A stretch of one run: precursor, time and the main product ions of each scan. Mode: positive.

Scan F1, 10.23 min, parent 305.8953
high [>20%]: 180.8832; 197.8888; 208.8765; 226.8877; 253.8769; 254.8825; 276.8911; 282.8750
mid [5-20%]: 89.9371; 153.9506; 177.8642; 179.8786; 188.8721; 189.8716; 195.8733; 198.8925; 213.8691; 215.9025; 220.8790; 226.8463; 230.8700; 258.8796; 264.8680; 273.8622; 280.8672; 281.8716; 283.8957; 305.8939

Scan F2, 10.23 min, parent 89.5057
high [>20%]: 87.0029
mid [5-20%]: 77.9976
low [<5%]: 86.0051

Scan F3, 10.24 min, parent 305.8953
high [>20%]: 197.8847; 208.8798; 215.8983; 253.8763; 254.8792; 264.8741; 276.8933; 282.8828
mid [5-20%]: 131.9718; 177.0937; 179.8761; 180.8845; 193.8731; 194.8622; 201.8618; 213.8833; 225.8942; 226.8929; 231.8477; 234.9946; 252.8840; 255.8378; 259.8898; 262.8604; 278.8919; 281.8751; 282.8488; 283.8851

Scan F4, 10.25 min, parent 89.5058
high [>20%]: 87.0028
mid [5-20%]: 77.9981
low [<5%]: 86.0060

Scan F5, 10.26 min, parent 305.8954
high [>20%]: 177.8615; 179.8783; 180.8821; 190.8657; 197.8915; 198.8920; 226.8893; 253.8763; 276.8930; 281.8721; 282.8781
mid [5-20%]: 131.9679; 193.8556; 196.8889; 208.8867; 210.9151; 213.8820; 214.9016; 215.8919; 231.8981; 236.8780; 251.8665; 254.8705; 263.8837; 264.8687; 265.8721; 283.8781; 284.8643

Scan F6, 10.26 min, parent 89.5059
high [>20%]: 87.0026
mid [5-20%]: 77.9982
low [<5%]: 86.0055

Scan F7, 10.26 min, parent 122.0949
high [>20%]: 105.0685; 113.9598; 122.0938
mid [5-20%]: 90.9462; 99.9463; 117.9564
low [<5%]: 79.0506; 100.9399; 108.9565; 115.9435

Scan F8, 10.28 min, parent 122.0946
high [>20%]: 99.9458; 105.0676; 113.9623; 122.0945
mid [5-20%]: 90.9465; 106.0730; 108.9586; 117.9553
low [<5%]: 79.0162; 89.9377; 97.9519; 100.9398; 105.0332; 115.9397

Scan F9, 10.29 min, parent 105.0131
high [>20%]: 77.0373; 79.0527; 88.0035; 95.0090; 103.0508
mid [5-20%]: 99.9409

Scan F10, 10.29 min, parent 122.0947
high [>20%]: 105.0684; 113.9618
mid [5-20%]: 90.9461; 99.9463; 108.9577; 115.9404; 117.9587; 122.0957
low [<5%]: 100.9437; 111.9673

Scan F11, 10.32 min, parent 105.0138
high [>20%]: 79.0545; 90.0096; 103.0508
mid [5-20%]: 90.9652

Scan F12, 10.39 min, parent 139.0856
high [>20%]: 121.0736; 139.0842
mid [5-20%]: 84.9592; 88.9478; 90.9473; 96.9701; 98.0610; 99.0031; 99.9504; 103.9155; 108.0657; 109.0732; 113.9651; 116.9727; 117.9591; 128.9680
low [<5%]: 84.9340; 96.0596; 96.9343; 97.9895; 98.9858; 105.9533; 106.9423; 109.9481; 115.0191; 124.0429; 125.9624; 129.9739

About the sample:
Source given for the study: Escherichia coli
Instrument: maXis 4G
Run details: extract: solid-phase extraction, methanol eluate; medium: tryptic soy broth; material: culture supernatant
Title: AMG Bloom Attack
Repository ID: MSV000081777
